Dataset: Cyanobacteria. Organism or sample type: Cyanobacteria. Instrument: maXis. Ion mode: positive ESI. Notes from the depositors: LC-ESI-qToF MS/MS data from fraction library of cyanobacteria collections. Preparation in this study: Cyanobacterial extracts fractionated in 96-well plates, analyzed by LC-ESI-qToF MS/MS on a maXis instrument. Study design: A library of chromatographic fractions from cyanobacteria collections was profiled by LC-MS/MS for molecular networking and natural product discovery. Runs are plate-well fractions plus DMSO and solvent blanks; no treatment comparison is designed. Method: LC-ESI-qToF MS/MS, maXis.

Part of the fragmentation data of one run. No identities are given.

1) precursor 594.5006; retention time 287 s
m/e  Relative intensity %
317.3492  100
577.6335  85
573.6017  80
339.3387  77
119.1340  49
223.2428  43
277.3340  42
278.3391  41
309.3405  38
575.5988  34
301.3037  34
155.1547  32
133.1672  31
318.3524  30
137.1216  29
177.2093  29
299.9562  29
534.8875  29
553.6676  29
136.0492  29
216.2752  29
186.2131  28
343.4025  28
307.3160  28
591.5886  27
269.3343  27
394.4052  26
465.4504  26
118.1229  25
245.2143  25
316.3489  25
135.1730  24
193.9404  24
367.7427  24
380.3884  24
387.2907  24

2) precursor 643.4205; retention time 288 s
m/e  Relative intensity %
331.2756  100
347.3673  73
349.2959  36
332.2807  32
348.3694  21
351.2955  14
329.2719  13
317.3475  12
333.2816  12
330.2691  12
349.3521  10
351.3650  10
607.6078  7
235.2318  6
333.3227  6
353.4101  5
608.6218  5
625.6434  5
328.2710  5
331.2079  4
385.3581  4
349.4261  4
352.3093  4
185.0903  4
342.1495  4
209.2178  4
275.3255  4
350.2935  4
222.2137  4
245.1956  4
253.1919  4
265.0331  4
318.3481  4
487.5734  4
228.1966  4
277.3339  4

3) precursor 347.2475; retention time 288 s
m/e  Relative intensity %
345.3520  100
235.2264  16
331.2746  13
332.2868  11
315.2996  9
163.1492  9
333.3181  9
187.2249  9
273.7227  7
107.1003  7
230.0616  7
220.2273  7
272.2921  7
131.1376  7
242.2003  7
326.8320  7
327.1200  7
134.9140  6
324.3180  6
193.0239  6
201.2087  6
280.2185  6
91.0916  6
118.8378  6
269.3293  6
281.2290  6
299.3464  6
305.3442  6
324.8344  6
125.8291  6
179.0529  6
234.1908  6
285.3362  6
289.2667  6
312.3787  6
329.0380  6

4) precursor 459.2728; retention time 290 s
m/e  Relative intensity %
411.2778  100
315.2390  97
200.1901  89
203.1445  75
187.1494  65
333.2432  64
203.0812  61
335.2894  61
419.8566  61
387.2952  59
213.1088  57
372.3037  56
317.2683  53
370.0798  53
406.1859  53
243.0256  52
245.0247  52
457.1976  52
173.1189  51
177.1258  51
133.0928  50
400.2950  49
439.3798  49
261.2027  48
311.1978  48
419.4122  48
119.1098  46
133.1341  46
145.1369  46
316.3909  46
397.3896  46
126.9724  45
412.2686  45
174.1380  44
316.2355  44
334.2407  44

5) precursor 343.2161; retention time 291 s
m/e  Relative intensity %
341.2144  100
293.2122  77
313.1766  53
155.1071  51
275.2018  51
281.1873  51
163.1174  50
137.0978  48
223.1416  46
121.1080  43
323.2202  43
203.1499  38
262.1414  37
175.1499  37
325.1830  36
211.1400  34
111.0820  33
204.1393  33
294.2476  33
296.1842  33
159.0795  31
122.0691  31
171.1153  31
273.7404  31
261.1499  30
310.2035  30
151.1125  29
187.1066  29
217.0378  29
273.1612  29
284.2099  29
169.1021  29
331.1871  29
167.0935  28
176.1178  28
107.0895  28

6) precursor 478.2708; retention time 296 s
m/e  Relative intensity %
186.0738  100
476.2744  92
187.7961  90
339.1790  87
399.2171  85
263.1640  84
281.1888  84
364.0496  77
260.1028  74
373.1847  74
419.1026  74
317.1371  72
321.0910  72
419.2208  72
376.9810  70
217.0497  69
221.0760  69
261.1373  69
433.2259  69
157.1022  67
401.2273  67
422.2495  67
285.1840  66
347.2194  66
306.0486  64
327.3185  62
399.1712  62
417.1088  62
462.1959  62
395.1459  61
475.2066  61
167.1040  59
229.0769  59
275.0691  59
289.7964  59
329.1427  59

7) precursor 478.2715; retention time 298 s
m/e  Relative intensity %
371.1601  100
339.1897  88
475.2852  88
291.1500  80
367.1816  74
419.1113  71
153.8889  63
329.2623  63
361.0566  63
205.0905  60
377.2442  60
400.2308  60
414.2327  60
117.0734  57
223.1474  57
476.0361  57
329.1792  56
192.1353  55
211.0698  55
255.0919  55
390.1542  54
397.1465  54
476.2040  54
229.0813  53
399.2830  53
247.9312  52
304.2691  52
350.2336  51
401.2310  51
455.1642  51
476.3165  51
157.0999  49
283.2050  49
306.1743  49
341.2165  49
343.1970  49

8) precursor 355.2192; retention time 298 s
m/e  Relative intensity %
325.1794  100
339.1441  38
277.1799  37
261.2260  36
299.1981  31
196.8811  31
353.2532  31
303.2263  28
314.1367  27
151.1119  27
260.1705  26
308.1902  26
233.1735  25
276.1960  25
279.1946  25
149.0641  24
173.0860  24
263.1320  24
54.9161  23
244.0734  23
308.1518  23
185.1332  23
105.0729  22
221.8018  22
243.0950  22
262.1902  22
280.0557  22
143.0875  21
222.1012  21
317.2092  21
106.0768  20
229.0704  20
337.2763  20
179.0005  19
261.1826  19
333.1690  19

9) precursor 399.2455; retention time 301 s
m/e  Relative intensity %
339.1947  100
397.2127  84
361.2390  65
283.2054  40
362.2354  30
396.2312  24
273.1851  23
367.1030  22
313.1774  21
319.1925  21
331.1873  21
323.1178  20
303.2294  19
339.1553  19
357.1738  18
249.1438  17
129.0773  17
165.0215  17
293.1153  17
169.1221  16
177.0486  16
298.1622  16
396.2784  16
317.2132  16
337.1878  16
343.2229  15
325.2152  15
288.1689  15
201.1309  15
309.2210  14
314.1572  14
321.2012  14
143.0920  14
145.1055  14
232.1147  14
223.9939  13

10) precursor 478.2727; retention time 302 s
m/e  Relative intensity %
399.2132  100
400.2170  60
339.1960  32
402.1699  30

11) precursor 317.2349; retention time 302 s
m/e  Relative intensity %
315.1938  100
299.1982  17
300.1982  14
177.1252  10
167.0908  5
185.1312  5
162.9761  5
249.1508  5
287.1966  5
271.1733  5
287.1696  5
281.1883  5
145.1032  4
299.2350  4
213.1268  4
147.1141  4
175.1076  4
221.0963  4
291.1661  4
188.1204  4
213.9527  4
129.0727  4
286.0679  4
301.2349  4
254.7416  4
261.1464  4
295.1491  4
153.0699  4
185.9811  4
239.1790  4
273.1083  4
201.0884  4
221.0489  4
299.1627  4
79.9301  4
99.0777  4

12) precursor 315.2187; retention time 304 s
m/e  Relative intensity %
299.1971  100
313.1741  41
300.2009  36
147.0820  16
235.2347  15
313.2213  15
243.1286  14
239.1810  14
308.7068  13
213.0835  13
201.0688  12
161.0955  12
249.1489  12
137.0326  11
216.1445  11
121.0656  11
291.9717  11
185.1356  11
189.0896  11
208.0790  11
135.1198  10
143.8452  10
177.1254  10
200.1556  10
260.1364  10
312.2202  10
133.0975  10
141.0734  10
147.9361  10
163.1022  10
196.9003  10
221.1527  10
281.1887  10
283.1642  10
250.1471  10
308.1703  10

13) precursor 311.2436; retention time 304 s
m/e  Relative intensity %
207.1004  100
309.1999  39
293.2096  35
151.1165  25
294.2115  23
275.1986  22
211.1503  19
223.1269  18
109.0672  18
106.0704  18
176.0808  18
147.1156  17
95.0820  17
285.0896  17
161.9934  16
243.1348  16
308.1511  16
165.0598  15
296.3541  15
199.0423  14
239.2039  14
129.0615  14
141.0899  14
179.1413  14
121.0620  14
145.1035  14
208.0960  14
277.2104  14
111.0820  13
139.1090  13
167.0884  13
175.1130  13
180.1121  13
202.0407  13
236.1268  13
278.2232  13

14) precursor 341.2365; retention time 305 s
m/e  Relative intensity %
323.1971  100
339.1907  96
311.1662  76
281.1863  64
324.2018  54
211.1475  47
185.1384  45
239.1824  45
211.0637  43
325.1945  42
283.2146  32
105.8738  31
164.1026  31
131.0724  30
271.2210  30
275.2086  30
331.1530  30
299.2011  30
263.1251  28
295.1530  28
301.2250  28
315.1740  28
99.0422  28
221.0463  28
229.1310  28
99.9772  26
163.1454  26
212.1260  26
241.1006  26
163.1116  26
91.0545  25
167.0705  25
297.2250  25
312.1712  25
169.0957  25
312.6847  25

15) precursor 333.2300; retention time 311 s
m/e  Relative intensity %
247.1290  100
315.1689  28
241.0947  22
290.9190  22
267.1857  22
331.2184  21
122.0715  21
203.0663  20
221.1383  19
184.1111  19
153.0186  18
221.1945  18
238.1190  18
133.0576  18
159.1216  18
251.1240  18
101.0647  18
129.0753  18
133.0943  18
147.1894  17
151.1119  17
163.1114  16
183.1214  16
211.1478  16
229.1282  16
331.1513  16
207.0956  16
292.2255  16
177.1230  16
255.1204  16
96.9933  15
237.0792  15
248.1423  15
287.1569  15
173.1279  15
189.0445  15

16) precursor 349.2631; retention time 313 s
m/e  Relative intensity %
347.2198  100
331.1436  4
301.2221  3
317.2084  3
331.2211  3

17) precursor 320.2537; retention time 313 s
m/e  Relative intensity %
318.2112  100
301.2133  78
257.1876  38
187.1478  34
95.0512  32
210.1353  31
302.2142  31
276.1068  29
185.1306  28
200.1279  26
280.1624  26
129.0686  26
277.2223  26
305.2129  25
152.9498  25
175.1472  25
189.1268  24
110.9711  23
117.0692  23
190.9236  23
316.1716  23
123.1182  23
165.8409  23
216.1421  23
278.0214  23
283.2184  23
317.2148  22
119.0867  22
161.1264  22
97.9660  21
107.0485  21
166.0640  21
284.6838  21
300.9148  21
199.0680  21
290.1967  21

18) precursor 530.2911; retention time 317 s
m/e  Relative intensity %
354.1088  100
356.1065  31
164.0719  23
355.1127  19
260.0676  17
200.0476  14
221.1559  13
357.1175  13
177.0779  12
182.0350  12
464.2176  12
329.1765  12
139.0129  12
143.9050  12
372.0977  12
294.0849  11
236.7973  11
291.2075  11
143.1493  11
498.2206  11
277.1822  10
287.1635  10
489.2824  10
147.0783  10
270.0753  10
357.1645  10
497.2600  10
183.1779  9
266.0955  9
194.0349  9
258.1088  9
325.1798  9
113.0942  9
165.0064  9
206.0833  9
207.0615  9

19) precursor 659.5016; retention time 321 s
m/e  Relative intensity %
357.2403  100
325.1997  34
358.2448  21
326.2012  8
151.0356  6
277.1758  5

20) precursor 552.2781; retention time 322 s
m/e  Relative intensity %
534.2244  100
337.0690  98
502.1992  52
378.0682  48
338.0712  47
242.0779  43
536.2179  38
535.2228  38
302.1016  33
357.2388  32
504.2034  31
369.0617  28
301.0938  27
339.0674  25
251.0367  24
336.0637  21
537.2275  21
159.0287  19
471.2672  18
520.2042  17
503.1961  17
213.1563  16
358.2404  16
258.2767  15
368.0911  15
214.0774  15
282.0514  15
509.3207  15
187.0469  15
197.1128  15
275.1913  15
394.0589  15
350.0322  14
536.2798  14
380.0681  14
384.2293  14

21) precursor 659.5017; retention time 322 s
m/e  Relative intensity %
357.2393  100
325.1980  92
358.2454  45
326.2029  22
151.0348  12
277.1742  11
327.1960  10
348.2238  9
359.2537  9
359.2171  8
307.1876  8
337.1615  7
355.1835  7
147.9048  7
188.0744  7
331.1496  7
571.2922  7
171.1177  6
191.1434  6
193.0852  6
259.9296  6
387.1761  6
153.0460  6
166.0356  6
274.0931  6
276.1720  6
275.1613  6
315.1863  6
321.2230  6
339.2341  6
657.2547  6
171.0787  5
324.9394  5
473.2393  5
601.2196  5
329.2136  5

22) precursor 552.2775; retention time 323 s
m/e  Relative intensity %
534.2225  100
502.1959  98
378.0727  83
337.0664  74
339.0648  56
302.1041  51
380.0699  41
504.2043  40
379.0755  36
338.0694  32
242.0802  31
536.2201  29
366.0637  25
369.0573  24
502.2360  24
179.1388  21
503.1989  21
282.0556  21
505.2034  21
304.1126  21
244.0559  18
520.2128  18
461.3207  17
329.1500  17
357.2322  17
149.1368  17
354.2070  16
240.2116  16
99.9912  15
271.0016  15
291.2075  15
392.0956  15
350.0757  15
511.0531  15
346.2079  14
383.0404  14

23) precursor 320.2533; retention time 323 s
m/e  Relative intensity %
301.2144  100
302.2164  36
318.2122  29
242.2841  25
277.1789  18
180.9821  16
300.2050  13
289.2141  11
259.0865  11
205.1559  9
146.9287  9
177.0965  9
196.9368  9
79.0308  9
230.0750  9
162.9702  9
259.2018  9
275.2012  9
191.0306  8
269.2126  8
275.0296  8
289.1735  8
300.1555  8
317.2049  8
209.0420  8
226.1168  8
168.0907  8
203.1286  8
218.9302  8
256.1320  8
267.0641  8
258.2383  7
291.2346  7
301.6986  7
302.1204  7
308.1655  7

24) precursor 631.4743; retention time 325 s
m/e  Relative intensity %
335.1873  100
317.1788  73
595.3984  34
613.4095  25
319.2196  23
353.1972  19
336.1911  18
318.1800  17
614.4171  14
596.4056  10
337.1720  9
354.2000  8
315.1670  7
371.2069  7
615.4034  7
351.1775  7
338.1703  7
332.1435  7
321.1598  6
320.2251  6
611.3881  6
91.0583  6
595.4535  5
341.1935  5
310.7277  5
193.0906  5
331.2269  5
175.1473  5
291.1732  5
375.6720  4
582.3158  4
339.1883  4
124.0183  4
412.2214  4
131.0815  4
290.1514  4

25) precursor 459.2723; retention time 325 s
m/e  Relative intensity %
399.2138  100
339.1924  33
400.2116  29
317.1713  15
371.2264  13
336.2167  13
215.0722  11
358.1690  11
228.1259  11
203.1142  10
103.0528  10
425.2262  10
457.2672  10
299.1959  9
329.6662  9
333.1840  9
251.1214  9
395.2168  9
59.0892  9
383.2115  9
335.1949  9
95.0859  9
444.2128  9
133.0666  8
151.1068  8
156.0935  8
263.1259  8
269.1238  8
289.2206  8
343.1964  8
323.1731  8
424.2185  8
424.2513  8
156.0388  8
371.1843  8
422.2779  8

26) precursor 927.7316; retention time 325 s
m/e  Relative intensity %
631.4227  100
335.1895  90
317.1786  90
632.4269  48
353.1996  36
341.2046  22
336.1932  21
633.4247  17
318.1826  15
613.4143  13
354.2018  10
337.1770  9
629.4069  8
339.1867  6
595.4014  6
321.1691  5
331.1599  5
319.1764  5
350.1692  5
634.4236  5
637.4493  4
333.1736  4
630.4069  4
635.4173  4
614.4217  4
367.1800  4
371.2097  4
627.3926  3
596.4050  3

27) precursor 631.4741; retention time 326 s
m/e  Relative intensity %
317.1779  100
335.1872  94
595.4031  29
353.2000  27
613.4118  25
336.1906  20
319.2228  19
318.1823  18
596.4064  14
614.4170  12
337.1918  11
354.2031  9
339.1809  7
206.1145  7
333.1705  7
341.2049  6
173.1330  6
319.1819  6
315.1680  5
581.3177  5
358.2052  5
332.1504  5
336.2558  4
317.1234  4
594.3779  4
333.2055  4
611.3972  4
234.1829  4
183.1157  4
242.2867  4
121.0248  3
594.7355  3
331.1609  3
138.1413  3
235.1309  3
277.2150  3

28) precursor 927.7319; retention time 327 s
m/e  Relative intensity %
631.4243  100
632.4258  43
317.1788  42
335.1891  35
341.2057  14
353.1989  12
318.1810  10
336.1924  9
633.4286  9
613.4106  7
629.4068  5
595.3987  4
637.4393  4
635.4147  3

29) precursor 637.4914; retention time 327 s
m/e  Relative intensity %
341.2058  100
342.2078  27
348.1590  14
330.1486  9
339.1850  7
323.1994  6
298.1755  6
380.1299  5
349.1577  5
331.1516  5
347.1561  5
343.2134  5
332.1664  5
319.2269  4

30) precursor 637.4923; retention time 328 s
m/e  Relative intensity %
341.2068  100
342.2099  31
330.1507  8
323.1963  7
339.1900  6
348.1590  5
343.2162  3

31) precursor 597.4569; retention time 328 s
m/e  Relative intensity %
301.1751  100
341.2056  28
302.1778  18
342.2100  6

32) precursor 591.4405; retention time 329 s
m/e  Relative intensity %
319.2242  100
573.3830  95
313.1675  89
295.1572  83
337.1768  57
574.3870  53
317.1774  50
293.2077  43
320.2252  38
335.1857  37
296.1610  30
263.1328  30
279.1917  28
281.1430  22
337.2309  21
301.1750  20
333.2055  20
589.3461  18
575.3924  18
331.1754  17
314.1724  17
301.2084  16
267.1241  15
333.1433  15
264.1318  15
339.1907  15
265.1395  13
297.1570  13
332.1407  13
338.1835  13
292.1969  12
353.2014  12
294.2107  12
336.2004  11
576.3887  11
302.1789  11

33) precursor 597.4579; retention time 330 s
m/e  Relative intensity %
301.1761  100
341.2065  26
302.1789  19
342.2096  4

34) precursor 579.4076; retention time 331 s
m/e  Relative intensity %
279.1934  100
280.1970  76
320.2277  64
319.2241  62
301.1753  48
281.2017  22
321.2302  14
547.3792  13
302.1842  10
321.1324  9
325.1883  7
321.1800  7
322.2357  7
301.2131  6
562.3405  6
548.3738  6
352.1788  5
302.2148  5
319.1882  5
303.2184  5
558.3984  4
576.3318  4
326.2005  4
327.1534  4
151.0377  4
403.2336  4
107.0877  4
320.1331  4
149.0787  3
213.0434  3
287.1572  3
447.1588  3
530.3844  3
234.8266  3
303.1789  3
319.1376  3

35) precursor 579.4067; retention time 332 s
m/e  Relative intensity %
279.1931  100
301.1740  75
280.1965  69
319.2227  60
320.2277  58
325.1907  19
281.1997  15
321.2305  15
302.1775  14
323.2157  10
547.3745  10
321.1855  9
325.2308  9
302.2115  8
123.0828  8
189.1622  7
550.3904  7
289.1068  7
321.1314  6
187.2103  6
303.1821  6
559.3295  6
559.4044  6
236.0966  5
558.4102  5
577.3583  5
92.9922  5
336.0638  5
95.0220  5
576.4168  5
171.0648  5
318.1454  5
179.1362  5
263.1189  5
322.1353  5
143.0041  5

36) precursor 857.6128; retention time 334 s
m/e  Relative intensity %
301.1754  100
302.1777  26
579.3570  6
580.3576  4
603.3660  3
295.1576  3
313.1654  3

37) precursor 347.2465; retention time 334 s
m/e  Relative intensity %
345.2044  100
185.1382  73
201.1394  69
167.0678  65
345.1530  60
130.0922  59
279.1833  59
201.1027  58
331.0984  57
272.9967  56
345.0975  55
227.1830  53
145.1009  52
259.1919  52
319.2000  50
107.0874  49
208.1077  48
272.1327  48
162.0694  47
167.1064  47
189.1619  47
295.1539  47
270.1535  45
272.1983  44
198.1588  43
199.1124  43
315.2339  43
147.1143  42
205.1556  42
235.1706  41
189.1208  40
243.1410  40
317.1573  39
345.2378  33

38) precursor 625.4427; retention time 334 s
m/e  Relative intensity %
301.1747  100
313.1664  26
302.1777  19
623.4193  17
551.3645  17
279.1937  16
263.1361  14
507.2536  13
367.2891  13
295.1561  13
371.1655  13
319.2213  11
373.1920  10
552.3805  10
562.3297  10
453.2547  10
267.1071  9
371.2174  9
537.2520  8
611.3224  8
410.8648  8
311.2048  8
368.2416  8
201.1394  7
185.0462  7
346.6704  7
518.2259  7
75.0508  7
267.1592  7
268.1000  7
297.1906  7
315.1102  7
357.2881  7
367.2227  7
169.1577  7
173.1252  7

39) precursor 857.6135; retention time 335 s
m/e  Relative intensity %
301.1742  100
302.1780  25
579.3591  6
303.1905  5
603.4004  5
598.3290  5
291.1223  5
557.3704  5
580.3642  5
343.1314  4
552.3593  4
598.4174  4
113.0263  4
507.2448  4
553.3699  4
575.3429  4
325.1707  4
380.2915  4
187.1093  4
329.1750  4
343.1635  4
318.1627  3
286.1019  3
497.2328  3
537.2752  3
296.1655  3
351.1833  3
197.0344  3
333.1113  3
347.0968  3
565.3650  3
603.2995  3
240.0819  3
242.7565  3
773.4599  3
774.4564  3

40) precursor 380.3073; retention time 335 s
m/e  Relative intensity %
279.1932  100
313.1673  34
280.1982  27
263.1301  21
330.2386  21
281.1425  18
362.2646  16
206.1117  16
295.1570  15
207.1183  15
197.0807  15
301.1742  15
225.0824  11
341.1769  11
123.0672  11
133.1056  10
354.3153  10
201.1281  10
361.2148  10
258.1582  9
95.9027  9
365.1719  9
319.2000  8
221.1202  8
216.1855  8
241.1870  8
303.1934  8
141.0001  8
251.1655  8
163.1124  7
198.0833  7
247.1730  7
378.2430  7
187.0440  7
229.1460  7
298.9944  7
